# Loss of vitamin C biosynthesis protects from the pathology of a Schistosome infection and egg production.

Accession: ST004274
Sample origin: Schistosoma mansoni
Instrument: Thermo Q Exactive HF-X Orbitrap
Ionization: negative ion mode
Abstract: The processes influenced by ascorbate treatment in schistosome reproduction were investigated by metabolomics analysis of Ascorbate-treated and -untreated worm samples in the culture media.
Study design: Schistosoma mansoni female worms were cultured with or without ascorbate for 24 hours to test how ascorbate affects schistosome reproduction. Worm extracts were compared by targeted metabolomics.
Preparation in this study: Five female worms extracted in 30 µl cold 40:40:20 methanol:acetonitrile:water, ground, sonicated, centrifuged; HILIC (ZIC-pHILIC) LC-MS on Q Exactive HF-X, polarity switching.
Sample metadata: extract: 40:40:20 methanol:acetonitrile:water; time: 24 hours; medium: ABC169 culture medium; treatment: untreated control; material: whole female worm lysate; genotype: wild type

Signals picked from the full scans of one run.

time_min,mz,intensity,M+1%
5.73,137.024,3.5e5,-
5.73,125.900,3.0e5,-
5.73,93.973,2.8e5,-
5.73,234.107,2.8e5,-
5.73,240.133,2.0e5,-
5.75,238.089,2.5e6,-
5.75,427.139,2.3e6,22
5.75,453.166,6.9e5,-
5.75,164.012,5.7e5,-
5.75,136.008,5.3e5,-
5.75,272.046,4.7e5,-
5.75,102.020,4.5e5,-
5.75,370.162,3.1e5,-
5.75,72.993,3.0e5,-
5.75,190.047,3.0e5,-
5.75,255.238,2.9e5,-
5.75,201.113,2.3e5,-
5.77,99.009,2.6e6,-
5.77,273.042,2.6e6,-
5.77,75.009,1.5e6,-
5.77,333.064,1.3e6,-
5.77,317.068,7.9e5,-
5.77,215.037,7.9e5,-
5.77,377.090,6.1e5,-
5.77,119.037,5.0e5,-
5.79,105.019,2.9e6,-
5.79,146.046,1.4e6,-
5.79,448.179,9.1e5,-
5.79,203.037,4.1e5,-
5.79,124.991,3.8e5,-
5.79,145.062,3.6e5,-
5.79,239.060,3.0e5,-
5.79,116.051,3.0e5,-
5.79,494.193,2.3e5,-
5.79,139.007,2.3e5,-
5.79,125.001,1.8e5,-
5.79,255.157,1.7e5,-
5.81,179.056,2.0e6,-
5.81,137.987,1.5e6,-
5.81,311.024,1.0e6,-
5.81,144.030,9.8e5,-
5.81,242.079,7.0e5,-
5.81,499.168,6.4e5,-
5.81,189.047,5.1e5,-
5.81,389.125,3.9e5,-
5.81,115.076,3.5e5,-
5.81,313.021,3.5e5,-
5.81,216.099,2.8e5,-
5.81,458.181,2.5e5,-
5.81,171.078,2.5e5,-
5.81,153.067,2.3e5,-
5.81,163.061,1.9e5,-
5.81,176.093,1.9e5,-
5.81,173.082,1.9e5,-
5.81,140.986,1.8e5,-
5.81,166.009,1.3e5,-
5.83,293.014,2.7e6,-
5.83,170.997,1.2e6,-
5.83,152.886,9.5e5,10
5.83,126.020,5.6e5,-
5.83,205.083,5.2e5,-
5.83,279.099,3.8e5,-
5.83,316.071,2.7e5,-
5.83,246.110,2.3e5,-
5.83,203.067,1.9e5,-
5.85,185.057,1.0e6,-
5.85,175.072,8.1e5,-
5.85,302.007,6.0e5,-
5.85,292.018,5.9e5,-
5.85,300.009,5.9e5,-
5.85,306.077,4.8e5,-
5.85,134.866,2.3e5,-
5.85,136.863,2.0e5,-
5.85,102.064,1.8e5,-
5.85,280.052,1.6e5,-
5.85,283.030,1.6e5,-
5.85,122.976,1.6e5,-
5.85,294.014,1.5e5,-
5.85,199.072,1.3e5,-
5.85,243.087,1.3e5,-
5.85,125.036,1.2e5,-
5.85,126.056,1.0e5,-
5.87,78.919,3.2e6,-
5.87,232.094,1.4e6,-
5.87,134.895,1.2e6,-
5.87,189.044,1.1e6,-
5.87,118.900,5.1e5,-
5.87,278.055,4.0e5,-
5.87,339.000,3.7e5,-
5.87,140.072,3.7e5,-
5.87,340.998,3.1e5,-
5.87,376.119,2.7e5,-
5.87,339.050,2.0e5,-
5.87,373.173,2.0e5,-
5.87,215.056,1.5e5,-
5.87,160.061,1.5e5,-
5.87,481.161,1.4e5,-
5.87,188.068,1.3e5,-
5.87,199.098,1.2e5,-
5.88,245.114,2.4e6,8
5.88,187.098,1.2e6,-
5.88,332.147,7.3e5,-
5.88,127.076,7.2e5,-
5.88,239.004,6.3e5,-
5.88,135.945,5.9e5,-
5.88,227.104,5.9e5,-
5.88,151.890,4.7e5,-
5.88,131.046,4.3e5,-
5.88,330.919,3.8e5,-
5.88,202.083,3.6e5,-
5.88,141.067,2.9e5,-
5.88,254.939,2.8e5,-
5.88,199.038,2.1e5,-
5.88,316.151,2.0e5,-
5.88,197.958,1.9e5,-
5.88,148.895,1.8e5,-
5.88,332.916,1.8e5,-
5.88,360.071,1.8e5,-
5.88,284.125,1.8e5,-
5.88,171.832,1.6e5,-
5.88,293.176,1.6e5,-
5.88,283.069,1.5e5,-
5.88,356.147,1.4e5,-
5.88,95.980,1.3e5,-
5.88,199.954,1.3e5,-
5.88,251.945,1.1e5,-
5.88,211.084,9.8e4,-
5.90,243.062,1.6e6,12
5.90,196.065,7.4e5,-
5.90,252.942,5.3e5,-
5.90,277.071,5.2e5,-
5.90,150.042,5.1e5,-
5.90,241.094,4.9e5,-
5.90,153.030,3.4e5,-
5.90,438.134,2.8e5,-
5.90,186.019,2.1e5,-
5.90,302.136,2.1e5,-
5.90,230.086,2.1e5,-
5.90,237.124,2.0e5,-
5.90,98.969,1.5e5,-
5.90,113.036,1.4e5,-
5.90,200.068,1.3e5,-
5.90,125.024,1.1e5,-
5.92,101.061,2.0e6,-
5.92,246.057,1.7e6,12
5.92,198.954,7.9e5,-
5.92,89.009,7.1e5,-
5.92,73.029,5.3e5,-
5.92,174.964,4.5e5,-
5.92,88.004,4.3e5,-
5.92,279.068,2.3e5,-
5.92,311.169,2.3e5,-
5.92,132.923,1.4e5,-
5.92,453.199,1.2e5,-
5.92,342.167,1.1e5,-
5.92,234.981,9.9e4,-
5.94,94.925,2.8e6,-
5.94,108.902,1.3e6,-
5.94,110.899,9.0e5,-
5.94,161.057,7.9e5,-
5.94,136.892,3.7e5,-
5.94,309.171,3.1e5,-
5.94,169.098,3.0e5,-
5.94,137.940,3.0e5,-
5.94,290.088,2.3e5,-
5.94,282.208,2.2e5,-
5.94,156.043,1.9e5,-
5.94,152.939,1.9e5,-
5.94,176.961,1.8e5,-
5.94,132.030,1.4e5,-
5.94,294.069,1.1e5,-
5.94,297.153,1.1e5,-
5.94,118.992,1.0e5,-
5.94,143.046,9.5e4,-
5.96,229.083,2.2e6,-
5.96,132.868,9.2e5,-
5.96,123.902,8.3e5,-
5.96,167.837,5.3e5,-
5.96,134.865,4.1e5,-
5.96,152.872,3.0e5,-
5.96,325.184,2.6e5,-
5.96,191.056,2.5e5,-
5.96,136.863,2.3e5,-
5.96,154.869,2.2e5,-
5.96,218.103,1.7e5,-
5.96,158.871,1.7e5,-
5.96,339.200,1.6e5,-
5.96,255.064,1.3e5,-
5.96,127.897,1.2e5,-
5.96,173.968,1.1e5,-
5.96,152.023,1.1e5,-
5.98,167.021,1.6e6,-
5.98,150.033,2.7e5,-
5.98,284.775,1.4e5,-
5.98,238.109,1.3e5,-
5.98,300.749,1.3e5,-
5.98,226.084,1.3e5,-
5.98,119.011,1.1e5,-
5.98,235.072,9.9e4,-
6.00,112.896,1.6e5,-
6.00,292.167,1.3e5,-
6.00,94.998,1.1e5,-
6.00,164.035,1.1e5,-
6.00,174.077,1.0e5,-
6.02,168.989,2.8e6,-
6.02,164.039,4.2e5,-
6.02,98.025,4.0e5,-
6.02,94.990,3.3e5,-
6.02,96.009,2.3e5,-
6.02,154.062,1.7e5,-
6.04,351.102,7.0e5,21
6.04,273.125,4.6e5,-
6.04,99.009,4.0e5,-
6.04,96.922,3.9e5,-
6.04,327.181,3.4e5,-
6.04,387.079,3.1e5,-
6.04,165.040,2.3e5,-
6.04,122.025,2.2e5,-
6.04,96.971,1.6e5,-
6.04,92.930,1.3e5,-
6.05,402.117,1.4e6,16
6.05,169.834,4.9e5,-
6.05,126.017,4.7e5,-
6.05,224.166,3.2e5,24
6.05,292.072,2.9e5,-
6.05,191.020,2.5e5,-
6.05,137.072,2.3e5,-
6.05,136.863,2.1e5,-
6.05,146.082,1.8e5,-
6.05,159.066,1.7e5,-
6.05,364.155,1.6e5,-
6.05,133.014,1.5e5,-
6.05,417.180,1.4e5,-
6.05,389.076,1.3e5,-
6.05,215.093,1.3e5,-
6.05,287.052,1.2e5,-
6.05,218.986,9.8e4,-
6.05,241.145,9.7e4,-
6.07,130.957,1.2e6,-
6.07,87.045,7.4e5,-
6.07,132.954,4.1e5,-
6.07,96.952,1.2e5,-
6.07,187.061,1.1e5,-
6.07,215.129,1.1e5,-
6.09,101.061,2.5e6,-
6.09,208.935,1.5e6,-
6.09,210.932,6.7e5,-
6.09,212.075,2.6e5,-
6.09,191.067,2.2e5,-
6.09,312.908,1.9e5,-
6.09,163.040,1.0e5,-
6.09,216.043,1.0e5,-
6.11,156.067,1.7e5,-
6.11,128.072,1.5e5,-
6.13,114.078,1.9e6,-
6.13,120.035,1.6e5,-
6.13,113.061,1.3e5,-
6.13,119.059,1.2e5,-
6.13,257.925,1.1e5,-
6.15,114.052,7.9e5,-
6.15,280.083,4.7e5,-
6.15,197.808,2.7e5,-
6.15,101.062,1.7e5,-
6.15,179.014,1.4e5,-
6.15,144.992,1.3e5,-
6.15,127.040,1.1e5,-
6.17,135.971,2.7e6,-
6.17,114.033,2.3e6,-
6.17,404.114,5.6e5,-
6.17,116.095,4.7e5,-
6.17,251.060,2.2e5,-
6.17,145.051,2.1e5,-
6.17,263.055,1.8e5,-
6.17,117.056,1.5e5,-
6.17,195.811,1.5e5,-
6.17,237.097,1.2e5,-
6.17,258.075,1.2e5,-
6.19,166.054,9.6e5,-
6.19,146.025,2.4e5,-
6.19,184.061,2.3e5,-
6.19,283.192,1.5e5,-
6.19,265.148,1.2e5,-
6.19,113.736,9.7e4,-
6.21,184.984,3.2e5,-
6.21,415.183,1.7e5,-
6.21,286.189,1.6e5,-
6.21,426.941,1.1e5,-
6.23,114.053,7.3e5,-
6.23,258.921,3.9e5,-
6.23,385.975,3.3e5,-
6.23,122.025,2.2e5,-
6.23,76.970,2.0e5,-
6.23,154.048,1.8e5,-
6.23,185.155,1.7e5,-
6.23,131.071,1.2e5,-
6.24,282.084,3.7e5,-
6.24,147.030,1.7e5,-
6.24,116.934,1.7e5,-
6.26,187.038,5.2e5,-
6.26,112.986,5.1e5,-
6.26,151.061,4.0e5,-
6.26,255.075,3.1e5,-
6.26,247.923,2.9e5,-
6.26,249.920,2.9e5,-
6.26,255.035,2.9e5,-
6.26,405.120,2.6e5,-
6.26,189.035,2.3e5,-
6.26,604.239,2.2e5,-
6.26,248.973,2.0e5,-
6.26,117.069,1.8e5,-
6.26,308.187,1.8e5,-
6.26,251.101,1.7e5,-
6.26,165.059,1.5e5,-
6.26,77.831,1.2e5,-
6.26,113.061,1.2e5,-
6.26,465.177,1.1e5,-
6.28,225.394,3.5e5,-
6.28,86.025,2.4e5,-
6.28,353.009,1.8e5,-
6.28,209.934,1.8e5,-
6.28,172.015,1.7e5,-
6.28,113.057,1.2e5,-
6.28,227.079,1.2e5,-
6.30,217.083,1.4e6,10
6.30,212.033,3.2e5,-
6.30,119.011,1.6e5,-
6.30,140.035,1.6e5,-
6.30,368.983,1.5e5,-
6.30,127.897,1.3e5,-
6.30,165.067,1.2e5,-
6.30,84.991,1.1e5,-
6.30,77.877,1.0e5,-
6.32,115.053,8.6e5,-
6.32,210.044,5.8e5,-
6.32,112.040,5.3e5,-
6.32,571.104,2.1e5,-
6.32,255.157,2.0e5,-
6.32,298.051,1.9e5,-
6.32,355.006,1.6e5,-
6.32,370.980,1.4e5,-
6.32,419.043,1.0e5,-
6.34,142.051,1.0e6,-
6.34,196.059,8.1e5,-
6.34,411.057,3.2e5,-
6.34,157.051,2.4e5,-
6.34,171.139,2.2e5,-
6.34,155.071,1.5e5,-
6.34,257.073,1.2e5,-
6.34,211.134,1.1e5,-
6.34,158.046,1.0e5,-
6.36,114.078,3.1e6,-
6.36,114.059,1.3e6,-
6.36,79.958,5.8e5,-
6.36,322.069,4.8e5,-
6.36,114.065,4.5e5,-
6.36,355.062,4.1e5,-
6.36,217.062,1.8e5,-
6.36,494.194,1.6e5,-
6.38,122.024,2.4e5,-
6.38,258.182,2.3e5,-
6.38,158.082,1.3e5,-
6.38,129.032,1.2e5,-
6.38,165.058,9.5e4,-
6.40,499.167,6.8e5,-
6.40,237.098,5.3e5,-
6.40,514.149,3.3e5,-
6.40,757.253,2.9e5,-
6.40,326.111,1.2e5,-
6.41,475.190,1.5e6,19
6.41,114.066,2.0e5,-
6.41,221.025,1.6e5,-
6.41,128.032,1.6e5,-
6.41,126.031,1.3e5,-
6.43,172.832,1.0e6,-
6.43,176.826,5.5e5,-
6.43,458.181,5.1e5,-
6.43,366.109,4.8e5,-
6.43,257.063,2.7e5,-
6.43,335.069,2.5e5,-
6.43,555.130,2.3e5,-
6.43,160.061,1.0e5,-
6.45,367.105,1.8e6,13
6.45,417.155,1.2e6,23
6.45,259.073,6.3e5,-
6.45,238.088,5.9e5,-
6.45,425.141,3.7e5,-
6.45,308.099,3.6e5,-
6.45,283.030,3.5e5,-
6.45,515.142,2.8e5,-
6.45,79.957,2.0e5,-
6.45,136.048,1.4e5,-
6.47,513.146,1.6e6,-
6.47,238.091,4.8e5,-
6.47,257.240,3.2e5,-
6.47,773.227,2.6e5,-
6.47,255.309,2.0e5,-
6.47,255.225,1.7e5,-
6.47,120.035,1.7e5,-
6.47,283.175,1.3e5,-
6.47,159.103,1.2e5,-
